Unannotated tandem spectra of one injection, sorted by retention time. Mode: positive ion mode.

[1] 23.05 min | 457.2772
pk 313.1626 999, pk 369.2246 392, pk 391.2843 334, pk 204.0725 304, pk 314.1668 108, pk 449.0960 107,
pk 294.1274 91, pk 257.0495 86, pk 370.2309 64, pk 256.9562 63, pk 309.2691 59, pk 294.1072 53,
pk 165.1800 51, pk 294.0786 48, pk 160.9704 47, pk 264.0949 47, pk 253.2799 46, pk 417.2247 45,
pk 369.9051 44, pk 414.0110 43, pk 160.8659 42, pk 205.9831 41

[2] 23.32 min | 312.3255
pk 312.3255 999, pk 204.0696 385, pk 102.0913 252, pk 294.3166 161, pk 268.2991 136, pk 204.1546 115,
pk 305.0422 93, pk 195.1228 91, pk 294.2975 76, pk 99.9451 76, pk 265.1622 73, pk 197.9728 71,
pk 294.2166 69, pk 300.0148 65, pk 195.2257 63, pk 110.1081 61, pk 284.2917 61, pk 150.9502 60,
pk 110.1257 54, pk 110.1280 52

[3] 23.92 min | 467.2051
pk 355.0794 999, pk 311.0897 391, pk 198.9649 122, pk 242.9544 115, pk 356.0828 112, pk 391.2843 47,
pk 312.0933 41, pk 204.0684 40

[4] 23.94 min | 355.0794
pk 311.0896 999, pk 242.9544 358, pk 198.9649 230, pk 312.0930 106, pk 204.0694 92, pk 195.1017 56,
pk 329.9431 27, pk 294.0717 23

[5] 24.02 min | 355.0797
pk 311.0897 999, pk 242.9545 340, pk 198.9649 202, pk 204.0673 91, pk 312.0928 84, pk 195.1021 33,
pk 335.3561 22, pk 294.0650 21, pk 329.9484 21, pk 143.8425 20

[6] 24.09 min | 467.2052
pk 355.0797 999, pk 311.0899 408, pk 356.0832 128, pk 198.9651 125, pk 242.9546 124, pk 391.2843 85,
pk 204.0707 71, pk 312.0937 35, pk 449.1060 28

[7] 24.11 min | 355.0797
pk 311.0899 999, pk 242.9547 362, pk 198.9650 269, pk 204.0675 140, pk 312.0936 93, pk 294.1710 37,
pk 203.9830 37, pk 204.1521 36, pk 256.9247 34, pk 309.6631 26, pk 259.8536 25, pk 294.1942 24,
pk 154.0909 24, pk 252.8092 24, pk 257.0008 23, pk 329.1003 23, pk 129.1279 23, pk 108.9144 23,
pk 234.9905 22, pk 212.1147 21, pk 147.9421 21, pk 200.1234 21

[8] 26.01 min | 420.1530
pk 293.1352 999, pk 294.1386 962, pk 204.0774 223, pk 334.1697 207, pk 171.0625 140, pk 333.1668 121,
pk 294.2535 67, pk 155.0671 67, pk 294.2168 56, pk 389.3084 53, pk 203.9934 46, pk 172.0669 40,
pk 168.8043 39, pk 216.0073 38, pk 389.2689 37, pk 265.1315 36, pk 228.8757 35, pk 256.9805 33,
pk 364.2461 32, pk 337.1476 31, pk 192.2232 30, pk 142.8152 30

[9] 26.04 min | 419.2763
pk 293.1353 999, pk 419.2760 323, pk 333.1666 161, pk 171.0626 85, pk 105.0698 84, pk 155.0678 52,
pk 294.1386 35, pk 199.0939 27, pk 204.0749 23

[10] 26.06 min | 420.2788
pk 293.1354 999, pk 294.1389 954, pk 204.0759 192, pk 334.1698 136, pk 333.1660 105, pk 171.0627 101,
pk 155.0674 78, pk 204.0658 64, pk 204.1619 50, pk 389.3189 50, pk 389.2993 47, pk 294.0686 42,
pk 257.0603 41, pk 347.8823 39, pk 335.3735 38, pk 296.6908 37, pk 166.0766 36, pk 120.9166 36,
pk 271.8036 36, pk 237.8105 36, pk 143.8749 36, pk 278.2311 35

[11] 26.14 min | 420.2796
pk 294.1389 999, pk 293.1360 873, pk 391.2843 415, pk 204.0741 308, pk 391.2246 279, pk 334.1715 146,
pk 333.1679 85, pk 256.8875 74, pk 155.0675 72, pk 335.3760 65, pk 196.0960 64, pk 389.3165 64,
pk 333.3000 63, pk 294.2515 62, pk 256.9690 62, pk 257.0096 62, pk 389.2709 61, pk 329.9465 61,
pk 248.7503 59, pk 308.1857 59, pk 190.9936 57, pk 297.0914 54

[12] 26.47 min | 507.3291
pk 381.1881 999, pk 204.0725 328, pk 391.2843 271, pk 421.2184 161, pk 243.1201 137, pk 382.1909 127,
pk 256.9736 109, pk 449.1260 108, pk 391.2238 74, pk 389.3250 69, pk 203.9874 67, pk 294.1972 64,
pk 206.2597 54, pk 171.0637 54, pk 436.1778 53, pk 287.1453 53, pk 257.1110 52, pk 228.8610 52,
pk 279.7738 49, pk 235.1242 48, pk 257.2627 47, pk 472.9763 46

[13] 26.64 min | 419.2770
pk 293.1355 999, pk 391.2843 264, pk 204.0723 218, pk 294.1399 98, pk 149.0235 77, pk 293.1724 62,
pk 307.1147 60, pk 127.1485 58, pk 110.0332 55, pk 294.1730 54, pk 329.9626 44, pk 124.1180 43,
pk 389.3318 43, pk 195.8627 43, pk 183.9555 41, pk 323.1202 41, pk 203.9881 41, pk 302.6746 38,
pk 402.7355 37, pk 257.1097 36, pk 301.2833 36, pk 294.2547 34

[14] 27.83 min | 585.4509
pk 567.4383 999, pk 493.4024 445, pk 391.2843 286, pk 204.0689 260, pk 337.2733 206, pk 568.4409 181,
pk 511.4129 144, pk 494.4053 117, pk 475.3914 108, pk 449.1313 94, pk 329.9732 74, pk 256.9512 65,
pk 418.9189 60, pk 204.1536 60, pk 256.9587 59, pk 358.6764 57, pk 294.1235 52, pk 256.9144 51,
pk 294.2914 50, pk 158.0570 47, pk 203.9854 45, pk 484.8882 44

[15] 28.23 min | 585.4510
pk 567.4393 999, pk 493.4030 479, pk 204.0692 238, pk 391.2833 180, pk 568.4423 177, pk 337.2737 156,
pk 511.4120 120, pk 475.3938 98, pk 494.4055 81, pk 449.1390 76, pk 389.2936 61, pk 329.9818 48,
pk 164.1003 46, pk 472.9008 46, pk 466.1066 43, pk 292.0893 42, pk 231.1738 42, pk 470.8366 41,
pk 187.0304 40, pk 418.9030 40, pk 377.9037 39, pk 253.8589 38

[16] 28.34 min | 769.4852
pk 489.2448 999, pk 521.3073 580, pk 490.2483 246, pk 522.3109 138, pk 204.0750 116, pk 491.2597 109,
pk 391.2833 99, pk 519.2927 60, pk 449.1180 43, pk 294.0686 36, pk 646.7324 26, pk 389.2938 26,
pk 329.9661 25, pk 652.4454 25, pk 373.6664 23, pk 294.0376 23, pk 294.1212 22, pk 652.3744 22,
pk 472.9262 22, pk 505.1408 21, pk 257.0340 21, pk 418.9197 21

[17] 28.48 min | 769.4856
pk 489.2452 999, pk 521.3079 539, pk 490.2490 200, pk 522.3116 146, pk 204.0710 101, pk 391.2843 100,
pk 491.2612 85, pk 519.2932 48, pk 449.1171 32, pk 389.2734 28, pk 652.3920 26, pk 492.2637 24,
pk 294.0671 23, pk 646.7293 21, pk 329.9644 20

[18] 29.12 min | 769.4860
pk 489.2462 999, pk 521.3089 555, pk 490.2495 201, pk 204.0743 147, pk 522.3122 139, pk 391.2843 125,
pk 449.1307 52, pk 389.3111 51, pk 491.2607 46, pk 646.7472 32, pk 294.0682 30, pk 204.1588 30,
pk 329.9749 29, pk 698.6609 27, pk 250.1478 25, pk 228.8715 24, pk 294.2074 24, pk 256.9646 23,
pk 445.5453 22, pk 202.0284 22, pk 378.6606 21, pk 551.6639 21

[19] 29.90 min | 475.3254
pk 475.3242 999, pk 204.0694 420, pk 457.3137 412, pk 449.1133 192, pk 458.3177 114, pk 256.9152 102,
pk 204.1544 97, pk 256.9943 90, pk 257.0179 88, pk 294.0687 86, pk 302.6713 80, pk 257.2678 79,
pk 389.3112 76, pk 349.9823 73, pk 151.9438 72, pk 265.2765 70, pk 294.0407 69, pk 352.9169 68,
pk 449.9283 68, pk 472.9461 66, pk 197.1415 62, pk 175.8963 61

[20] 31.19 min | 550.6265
pk 550.6267 999, pk 298.3462 574, pk 204.0649 259, pk 299.3493 86, pk 449.1172 72, pk 449.0835 70,
pk 256.9730 63, pk 389.3049 53, pk 461.9659 52, pk 204.1495 45, pk 294.0663 44, pk 216.8222 44,
pk 356.1567 43, pk 380.0110 43, pk 256.7244 42, pk 538.2291 41, pk 246.9470 41, pk 256.2431 40,
pk 235.9911 39, pk 233.7414 38, pk 376.3798 37, pk 204.0485 36

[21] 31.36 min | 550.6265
pk 550.6265 999, pk 298.3461 613, pk 204.0724 232, pk 299.3493 110, pk 449.1201 67, pk 204.0560 63,
pk 418.9680 59, pk 329.9674 56, pk 296.3344 50, pk 294.0688 49, pk 408.2259 45, pk 429.8666 45,
pk 222.2195 45, pk 257.1664 43, pk 502.0922 41, pk 252.7697 41, pk 158.1412 40, pk 266.2428 40,
pk 167.0561 39, pk 226.0950 39, pk 195.9503 39, pk 297.9021 36

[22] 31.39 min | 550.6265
pk 550.6268 999, pk 298.3462 585, pk 204.0724 233, pk 299.3494 156, pk 449.1300 87, pk 472.9456 70,
pk 294.1523 61, pk 257.0006 52, pk 385.1123 45, pk 158.9685 42, pk 248.9830 41, pk 341.9829 41,
pk 152.1772 40, pk 433.1395 39, pk 257.0218 38, pk 212.9292 37, pk 389.2804 37, pk 289.9620 37,
pk 230.1933 36, pk 286.1434 35, pk 241.1260 35, pk 444.6610 35

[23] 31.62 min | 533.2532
pk 461.2317 999, pk 462.2353 338, pk 460.2248 271, pk 476.2549 265, pk 477.2626 206, pk 433.2381 200,
pk 204.0737 197, pk 505.2575 86, pk 449.1389 85, pk 489.2628 83, pk 504.2520 68, pk 294.0660 61,
pk 329.9808 55, pk 204.0577 52, pk 461.2669 51, pk 204.0887 49, pk 204.0633 46, pk 389.2755 45,
pk 294.1128 41, pk 465.3640 40, pk 293.9997 39, pk 257.0188 39

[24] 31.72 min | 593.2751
pk 533.2532 999, pk 534.2562 334, pk 204.0710 213, pk 449.1314 63, pk 391.2837 61, pk 355.3673 55,
pk 327.3361 54, pk 310.3088 45, pk 256.9654 44, pk 418.9218 43, pk 389.3719 39, pk 588.4662 39,
pk 355.0744 36, pk 453.1972 35, pk 443.3448 35, pk 579.8136 34, pk 389.3171 34, pk 192.0285 33,
pk 340.1744 33, pk 254.1696 33, pk 163.0216 31, pk 405.9001 30

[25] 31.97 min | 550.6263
pk 550.6266 999, pk 298.3459 640, pk 204.0758 191, pk 299.3488 133, pk 449.1133 98, pk 391.2828 87,
pk 204.0692 68, pk 389.2882 66, pk 329.9642 56, pk 294.0672 55, pk 204.1593 55, pk 294.1182 46,
pk 472.9683 43, pk 147.1749 40, pk 188.1345 40, pk 225.7788 39, pk 234.2548 37, pk 483.9682 37,
pk 434.8626 36, pk 294.2316 35, pk 410.1411 35, pk 409.9290 35

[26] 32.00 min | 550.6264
pk 550.6262 999, pk 298.3458 645, pk 204.0709 201, pk 449.1191 94, pk 299.3498 85, pk 391.2844 56,
pk 418.9504 48, pk 389.3010 41, pk 467.3065 39, pk 345.7097 37, pk 256.9033 34, pk 257.1395 33,
pk 204.1541 33, pk 380.8854 32, pk 241.2664 31, pk 416.1150 31, pk 509.1585 30, pk 301.2830 30,
pk 234.8183 29, pk 516.2932 28, pk 326.3752 27, pk 264.0350 25

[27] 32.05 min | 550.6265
pk 550.6267 999, pk 298.3462 607, pk 204.0709 241, pk 299.3486 111, pk 449.1077 87, pk 294.0674 67,
pk 418.9232 62, pk 329.9564 53, pk 257.0235 53, pk 389.2990 52, pk 204.0498 46, pk 204.0949 44,
pk 256.9667 43, pk 296.8675 42, pk 294.2191 42, pk 276.7516 41, pk 538.0786 41, pk 173.8919 40,
pk 298.9158 39, pk 163.1631 39, pk 293.7858 38, pk 256.9408 38

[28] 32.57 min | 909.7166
pk 613.4782 999, pk 653.4738 355, pk 614.4812 327, pk 654.4782 145, pk 449.1058 80, pk 449.0948 80,
pk 257.0875 71, pk 805.0660 65, pk 449.2512 63, pk 718.2194 61, pk 697.3053 60, pk 294.0219 59,
pk 538.1535 59, pk 675.7465 57, pk 296.2417 54, pk 723.8992 54, pk 587.8416 51, pk 896.3703 51,
pk 497.2607 50, pk 646.7283 50, pk 655.0684 50, pk 361.7114 49

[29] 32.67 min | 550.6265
pk 550.6263 999, pk 298.3457 742, pk 204.0751 215, pk 299.3495 139, pk 449.1273 73, pk 389.2867 70,
pk 329.9718 67, pk 449.0926 57, pk 257.0867 51, pk 452.3517 47, pk 369.2908 43, pk 406.4505 43,
pk 256.9476 42, pk 204.0872 41, pk 194.2295 40, pk 332.7744 39, pk 379.9592 39, pk 428.7613 38,
pk 198.1299 38, pk 438.9509 37

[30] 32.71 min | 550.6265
pk 550.6264 999, pk 298.3457 667, pk 204.0718 275, pk 299.3492 161, pk 449.1145 81, pk 329.9614 59,
pk 548.2202 52, pk 472.9893 48, pk 287.8372 47, pk 294.3592 44, pk 389.3002 44, pk 199.8066 44,
pk 256.9554 44, pk 212.2569 43, pk 254.0414 42, pk 433.0442 42, pk 294.0213 42, pk 277.8918 40,
pk 482.8329 40, pk 234.1116 39, pk 476.8808 37, pk 265.9153 37

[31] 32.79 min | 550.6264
pk 550.6266 999, pk 298.3460 621, pk 204.0731 261, pk 299.3492 141, pk 449.1128 118, pk 329.9590 93,
pk 204.1582 77, pk 389.3465 61, pk 294.0684 57, pk 415.4022 56, pk 245.0910 50, pk 429.1702 49,
pk 244.3039 47, pk 444.3463 46, pk 328.8355 45, pk 325.9448 45, pk 228.8815 44, pk 257.1523 43,
pk 520.0137 43, pk 211.9138 43, pk 447.6870 42, pk 474.1794 42

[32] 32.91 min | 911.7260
pk 613.4776 999, pk 614.4812 813, pk 655.4882 609, pk 615.4919 570, pk 654.4752 275, pk 656.4922 211,
pk 653.4701 145, pk 449.1046 124, pk 294.0680 122, pk 389.2952 108, pk 646.7033 100, pk 329.9536 99,
pk 805.0717 98, pk 616.4953 98, pk 788.1140 96, pk 391.2885 85, pk 257.0097 81, pk 842.6193 75,
pk 376.2092 73, pk 596.3849 71, pk 486.1821 67, pk 601.2790 67

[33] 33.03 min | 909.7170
pk 613.4780 999, pk 653.4731 399, pk 614.4811 300, pk 654.4756 128, pk 627.5317 75, pk 646.6546 70,
pk 805.0782 65, pk 449.0640 57, pk 617.7684 50, pk 418.9635 46, pk 389.3077 46, pk 256.9168 45,
pk 595.3834 45, pk 585.5820 42, pk 294.0685 42, pk 715.1000 42, pk 335.3998 41, pk 387.7532 40,
pk 716.4521 39, pk 632.8401 37, pk 297.7487 36, pk 593.7867 34

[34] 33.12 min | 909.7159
pk 613.4778 999, pk 653.4719 404, pk 614.4813 370, pk 654.4738 135, pk 449.0650 86, pk 646.6602 82,
pk 842.5306 67, pk 389.3250 64, pk 627.5256 59, pk 805.0733 57, pk 716.4022 51, pk 257.0367 51,
pk 294.0670 48, pk 343.1133 48, pk 256.8600 46, pk 816.9333 44, pk 472.9543 44, pk 806.3754 42,
pk 725.8102 42, pk 563.4942 41, pk 852.6024 39, pk 336.0364 38

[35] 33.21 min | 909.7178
pk 613.4791 999, pk 653.4739 376, pk 614.4818 311, pk 654.4763 124, pk 449.0664 109, pk 294.1837 57,
pk 652.4069 51, pk 627.5276 49, pk 257.0076 48, pk 646.6531 48, pk 625.5128 45, pk 291.7921 43,
pk 329.9272 43, pk 294.2788 42, pk 672.3642 41, pk 389.2993 40, pk 256.9763 38, pk 516.5623 35,
pk 667.9096 35, pk 302.6991 34, pk 566.3456 34, pk 257.0493 34

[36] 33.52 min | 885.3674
pk 767.2880 999, pk 807.3196 699, pk 649.2114 278, pk 689.2422 258, pk 768.2924 153, pk 808.3247 117,
pk 690.2446 56, pk 650.2160 36, pk 729.2738 27

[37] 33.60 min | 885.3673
pk 767.2880 999, pk 807.3198 762, pk 649.2108 326, pk 689.2421 281, pk 768.2920 171, pk 808.3234 142,
pk 650.2130 55, pk 690.2460 49, pk 729.2767 37, pk 449.0953 30

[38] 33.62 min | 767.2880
pk 649.2111 999, pk 689.2424 681, pk 204.0791 143, pk 650.2164 118, pk 690.2480 78, pk 571.1606 68,
pk 449.0900 46, pk 389.3022 40, pk 710.1332 40, pk 294.1195 33, pk 203.9941 33, pk 617.6780 32,
pk 329.9421 32, pk 418.9070 30, pk 204.1633 29, pk 646.6918 29, pk 745.1820 28, pk 446.7402 28,
pk 212.0128 28, pk 498.0486 27, pk 707.7903 27, pk 294.3410 26

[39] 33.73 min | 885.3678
pk 767.2891 999, pk 807.3219 703, pk 649.2112 281, pk 768.2906 262, pk 808.3253 257, pk 689.2427 194,
pk 449.1100 157, pk 646.7141 134, pk 805.0709 111, pk 472.9185 90, pk 294.0717 86, pk 516.0825 83,
pk 256.8766 82, pk 294.1953 81, pk 692.3541 81, pk 389.3045 79, pk 294.0829 77, pk 569.5261 76,
pk 853.8370 74, pk 629.4774 73, pk 777.3674 70, pk 836.7143 69

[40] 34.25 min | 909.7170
pk 613.4811 999, pk 653.4758 352, pk 614.4844 285, pk 654.4802 139, pk 627.5321 94, pk 389.3348 62,
pk 842.6367 60, pk 805.0705 58, pk 449.0893 57, pk 646.6895 53, pk 293.0819 40, pk 583.6336 35,
pk 580.0301 35, pk 777.7515 35, pk 506.3852 34, pk 763.4683 34, pk 635.4474 33, pk 256.9732 33,
pk 608.8500 33, pk 505.6853 33, pk 327.2512 32, pk 259.3148 31

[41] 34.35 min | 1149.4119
pk 871.1169 999, pk 869.1180 608, pk 872.1196 264, pk 974.6219 253, pk 870.1239 200, pk 449.0953 117,
pk 1010.4596 117, pk 1090.3287 91, pk 646.6995 88, pk 1094.2866 84, pk 805.0811 80, pk 329.9483 77,
pk 666.2547 64, pk 538.0866 61, pk 794.4410 60, pk 877.2290 58, pk 392.7062 57, pk 402.7839 56,
pk 1037.0751 55, pk 532.8531 55, pk 1080.1338 54, pk 469.8910 52

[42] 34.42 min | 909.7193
pk 613.4809 999, pk 653.4764 359, pk 614.4841 308, pk 654.4805 170, pk 449.0883 101, pk 627.5286 92,
pk 625.5225 78, pk 805.0787 49, pk 256.9971 47, pk 642.8767 45, pk 614.4264 41, pk 480.7675 39,
pk 687.4147 39, pk 842.4418 37, pk 260.9616 37, pk 665.0443 36, pk 749.4603 36, pk 652.4162 36,
pk 294.0686 35, pk 886.5944 35, pk 606.5527 35, pk 756.7863 34

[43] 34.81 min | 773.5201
pk 491.2624 999, pk 523.3252 434, pk 492.2659 396, pk 204.0732 198, pk 521.3112 140, pk 522.3137 127,
pk 524.3283 89, pk 449.0974 75, pk 517.3508 62, pk 613.4803 57, pk 389.2763 49, pk 329.9512 47,
pk 256.9734 44, pk 646.6992 43, pk 294.2063 40, pk 652.4269 38, pk 472.9376 36, pk 204.1587 36,
pk 289.9173 35, pk 459.5572 34, pk 294.3139 34, pk 302.6841 33

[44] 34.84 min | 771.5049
pk 491.2628 999, pk 521.3096 576, pk 492.2661 233, pk 204.0777 200, pk 522.3145 125, pk 449.1042 76,
pk 711.6243 65, pk 329.9538 60, pk 389.2908 55, pk 646.7084 54, pk 753.6718 51, pk 681.6546 47,
pk 716.4276 44, pk 294.2357 44, pk 487.3526 41, pk 293.8702 38, pk 530.1895 35, pk 432.8559 35,
pk 360.4401 34, pk 385.1992 34, pk 664.6252 34, pk 463.4953 32

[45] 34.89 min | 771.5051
pk 491.2626 999, pk 521.3094 560, pk 492.2664 222, pk 204.0759 208, pk 522.3127 147, pk 449.0956 72,
pk 257.0152 59, pk 646.6981 57, pk 389.2916 50, pk 329.9477 47, pk 652.4124 45, pk 256.9559 41,
pk 538.0727 40, pk 581.8484 40, pk 617.6889 39, pk 204.1596 38, pk 294.1231 35, pk 308.2776 35,
pk 611.8247 34, pk 613.7033 33, pk 294.2368 30, pk 329.3730 28

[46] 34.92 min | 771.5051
pk 491.2629 999, pk 523.3256 428, pk 492.2661 365, pk 521.3095 164, pk 204.0734 145, pk 522.3130 136,
pk 524.3277 83, pk 517.3508 65, pk 294.0690 62, pk 449.0923 51, pk 613.4788 36, pk 204.1586 33,
pk 652.4132 31, pk 685.6486 30, pk 257.0042 30, pk 646.6949 29, pk 763.2903 29, pk 452.9819 29,
pk 494.8737 29, pk 468.8853 29, pk 700.1305 28, pk 294.0276 28

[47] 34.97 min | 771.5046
pk 491.2604 999, pk 521.3075 648, pk 492.2640 217, pk 204.0767 175, pk 522.3102 148, pk 449.0800 77,
pk 389.2996 49, pk 751.6642 42, pk 329.9339 42, pk 204.1617 40, pk 538.1464 37, pk 256.9109 36,
pk 256.9446 35, pk 203.9919 34, pk 416.3925 30, pk 335.4118 30, pk 294.1719 29, pk 257.0546 29,
pk 434.3300 28, pk 683.7988 28, pk 581.2654 27, pk 362.4330 27

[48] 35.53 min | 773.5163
pk 491.2601 999, pk 523.3228 449, pk 492.2635 307, pk 204.0740 286, pk 517.3491 155, pk 524.3255 110,
pk 449.0868 90, pk 329.9412 76, pk 646.6917 68, pk 256.9722 68, pk 294.0670 68, pk 710.8027 67,
pk 257.0233 63, pk 598.1394 55, pk 540.3124 51, pk 522.3112 49, pk 311.3034 48, pk 351.2196 47,
pk 599.6080 46, pk 761.4880 45, pk 264.8734 44, pk 317.2627 43

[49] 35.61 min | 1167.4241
pk 1149.4087 999, pk 871.1139 519, pk 1150.4106 478, pk 1147.4111 477, pk 889.1235 438, pk 1148.4128 307,
pk 974.5922 228, pk 869.1126 217, pk 887.1261 205, pk 1128.4485 183, pk 890.1296 137, pk 872.1137 128,
pk 1095.5065 116, pk 1010.4424 112, pk 870.1176 105, pk 888.1194 102, pk 449.0857 83, pk 646.6809 71,
pk 1162.9156 63, pk 1091.3329 54, pk 829.2111 44, pk 969.1361 44

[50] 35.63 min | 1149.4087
pk 871.1129 999, pk 869.1149 631, pk 870.1173 317, pk 1127.9899 221, pk 872.1154 220, pk 1095.0479 204,
pk 974.6108 190, pk 1010.4747 103, pk 449.0958 94, pk 1127.8783 83, pk 974.7044 83, pk 389.3054 79,
pk 974.4507 68, pk 805.0662 62, pk 1139.0027 60, pk 538.0893 57, pk 1086.6368 53, pk 652.4318 53,
pk 462.2892 52, pk 738.8896 51, pk 1067.1993 49, pk 912.7131 46

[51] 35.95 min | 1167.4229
pk 1149.4105 999, pk 871.1141 569, pk 1147.4136 467, pk 1150.4127 450, pk 889.1257 442, pk 1148.4152 296,
pk 887.1263 239, pk 974.5319 218, pk 869.1168 215, pk 872.1169 205, pk 1094.4912 163, pk 890.1305 133,
pk 888.1285 113, pk 1127.4048 109, pk 1161.8234 105, pk 1010.4951 103, pk 449.1038 100, pk 870.1199 86,
pk 538.0142 72, pk 974.6533 68, pk 805.0826 65, pk 1089.9569 65

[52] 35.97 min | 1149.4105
pk 871.1143 999, pk 869.1161 614, pk 870.1184 292, pk 872.1157 233, pk 974.6218 199, pk 1127.6866 135,
pk 1094.7778 109, pk 1010.5005 107, pk 646.7209 84, pk 1138.7684 82, pk 449.1143 81, pk 389.2924 70,
pk 805.0809 65, pk 1127.9417 52, pk 548.2186 47, pk 423.6717 46, pk 1110.0604 46, pk 964.1614 44,
pk 1136.5002 42, pk 582.7339 42, pk 554.7206 42, pk 562.7225 41

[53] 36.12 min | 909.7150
pk 613.4797 999, pk 653.4750 412, pk 614.4836 295, pk 654.4789 126, pk 627.5308 83, pk 449.0947 57,
pk 625.5164 53, pk 805.0768 46, pk 319.2218 42, pk 329.9478 40, pk 389.3268 39, pk 294.0682 39,
pk 256.9854 38, pk 373.6621 37, pk 381.7389 33, pk 375.0474 32, pk 703.2612 31, pk 630.4294 31,
pk 646.7037 30, pk 307.2055 30, pk 380.2020 30, pk 483.9479 30

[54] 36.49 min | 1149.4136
pk 871.1158 999, pk 869.1174 716, pk 872.1177 322, pk 870.1204 285, pk 974.5334 156, pk 1094.4269 125,
pk 1010.5069 94, pk 1127.3328 93, pk 449.1090 79, pk 805.0822 73, pk 389.3120 71, pk 855.1269 57,
pk 538.1017 55, pk 971.2084 54, pk 1130.7267 51, pk 1066.2039 48, pk 329.9597 47, pk 434.1992 46,
pk 974.8546 46, pk 389.3545 46, pk 1136.2939 45, pk 1121.5919 44

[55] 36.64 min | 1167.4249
pk 1149.4130 999, pk 871.1155 560, pk 889.1272 532, pk 1147.4142 485, pk 1150.4149 385, pk 1148.4191 371,
pk 869.1172 222, pk 887.1290 221, pk 890.1303 208, pk 872.1205 193, pk 974.5219 156, pk 870.1171 141,
pk 888.1378 122, pk 1128.9349 107, pk 1010.4977 96, pk 646.7177 78, pk 449.1081 75, pk 1066.4344 61,
pk 389.3157 52, pk 1109.6332 47, pk 617.6544 44, pk 472.8909 43

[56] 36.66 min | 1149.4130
pk 871.1161 999, pk 869.1178 519, pk 870.1228 243, pk 974.6352 180, pk 872.1159 176, pk 1128.6791 102,
pk 1010.5588 72, pk 449.1355 71, pk 805.0887 52, pk 646.7526 51, pk 842.6526 43, pk 1095.7323 42,
pk 1091.2933 42, pk 434.1738 42, pk 1099.8584 40, pk 818.7429 38, pk 1035.8138 37, pk 681.3703 37,
pk 481.3151 35, pk 860.4934 35, pk 389.2663 35, pk 946.1903 34

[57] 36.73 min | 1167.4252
pk 1149.4139 999, pk 871.1169 588, pk 1150.4144 495, pk 1147.4133 481, pk 889.1272 439, pk 1148.4191 330,
pk 887.1279 289, pk 869.1183 216, pk 974.5736 181, pk 888.1293 164, pk 872.1173 154, pk 1094.4518 153,
pk 1127.3669 146, pk 870.1246 121, pk 890.1285 113, pk 1010.5655 73, pk 1161.7892 72, pk 449.1352 55,
pk 538.0964 50, pk 588.8020 45, pk 425.2721 44, pk 805.0769 44

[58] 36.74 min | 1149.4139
pk 871.1163 999, pk 869.1179 646, pk 870.1208 222, pk 872.1188 208, pk 974.5741 182, pk 1094.5747 162,
pk 1127.4834 153, pk 1010.5403 88, pk 1094.8275 68, pk 646.7495 62, pk 329.9724 60, pk 538.0703 60,
pk 449.1333 59, pk 389.3105 53, pk 805.0777 53, pk 652.4000 48, pk 789.4024 48, pk 855.1219 44,
pk 621.6873 42, pk 914.7677 41, pk 640.7644 40, pk 479.1429 40

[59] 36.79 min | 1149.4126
pk 871.1161 999, pk 869.1179 600, pk 870.1219 273, pk 872.1180 261, pk 974.5771 162, pk 1128.2841 155,
pk 805.0739 69, pk 449.1248 68, pk 1095.3484 67, pk 1010.5297 64, pk 389.3355 64, pk 1110.8486 51,
pk 652.4010 50, pk 1132.6726 46, pk 1110.2194 45, pk 646.7391 43, pk 329.9698 38, pk 746.9109 36,
pk 821.1664 36, pk 974.4626 36, pk 1119.9946 36, pk 321.2759 35

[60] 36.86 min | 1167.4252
pk 1149.4132 999, pk 871.1160 548, pk 1147.4138 470, pk 1150.4163 425, pk 889.1269 384, pk 1148.4205 265,
pk 887.1290 245, pk 869.1182 206, pk 1128.8451 205, pk 974.5849 174, pk 872.1157 163, pk 890.1307 148,
pk 888.1340 125, pk 870.1209 109, pk 1010.5280 77, pk 449.1234 75, pk 1163.3136 61, pk 646.7452 51,
pk 652.4099 50, pk 805.0912 45, pk 329.9691 44, pk 472.8465 41

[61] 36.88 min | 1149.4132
pk 871.1163 999, pk 869.1177 564, pk 870.1230 299, pk 872.1208 268, pk 974.6096 171, pk 1128.8898 168,
pk 449.0990 82, pk 1010.4703 78, pk 389.3008 60, pk 1095.9476 60, pk 1066.2875 49, pk 652.4252 48,
pk 789.4306 48, pk 646.7059 46, pk 717.5242 40, pk 712.6562 39, pk 903.9717 38, pk 658.4397 37,
pk 573.5338 36, pk 571.1780 36, pk 635.3416 36, pk 1035.1799 35

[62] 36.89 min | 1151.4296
pk 873.1316 999, pk 871.1339 469, pk 874.1360 325, pk 813.1105 301, pk 872.1317 289, pk 1128.9390 170,
pk 974.5787 127, pk 811.1120 120, pk 814.1153 118, pk 812.1143 75, pk 870.1273 69, pk 1010.4859 50,
pk 449.1051 45, pk 1095.9680 42, pk 1066.2625 40, pk 646.7134 40, pk 871.5702 38, pk 974.7592 37,
pk 389.3195 35, pk 1007.9000 32, pk 840.7841 31, pk 716.4141 30

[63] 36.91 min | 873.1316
pk 813.1103 999, pk 814.1131 313, pk 812.1163 251, pk 593.2759 166, pk 449.0992 100, pk 646.6987 78,
pk 805.0878 72, pk 256.9656 71, pk 389.2944 71, pk 397.9131 69, pk 256.9047 68, pk 710.3585 65,
pk 594.2717 64, pk 710.4354 60, pk 789.4352 56, pk 383.2604 54, pk 572.1660 53, pk 294.1607 53,
pk 720.9236 52, pk 472.8867 49, pk 668.6420 48, pk 403.7129 47

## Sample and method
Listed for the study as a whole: microalgae, Cladophora, Ascophyllum nodosum, Saccorhiza polyschides
Instrument: LTQ Orbitrap
Preparation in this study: Cultures with HP-20 resin, cells and resin extracted with ethyl acetate, dissolved in methanol at 1 mg/mL; ACE C18 column, water/acetonitrile with 0.1% formic acid gradient, LTQ Orbitrap, positive ESI, data-dependent MS/MS.
Sample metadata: strain: CCAP 66-1A; material: microalgal culture extract; extract: ethyl acetate
Title: Exploring the Chemical Space of Seaweeds and Microalgae Using Comparative Metabolomics
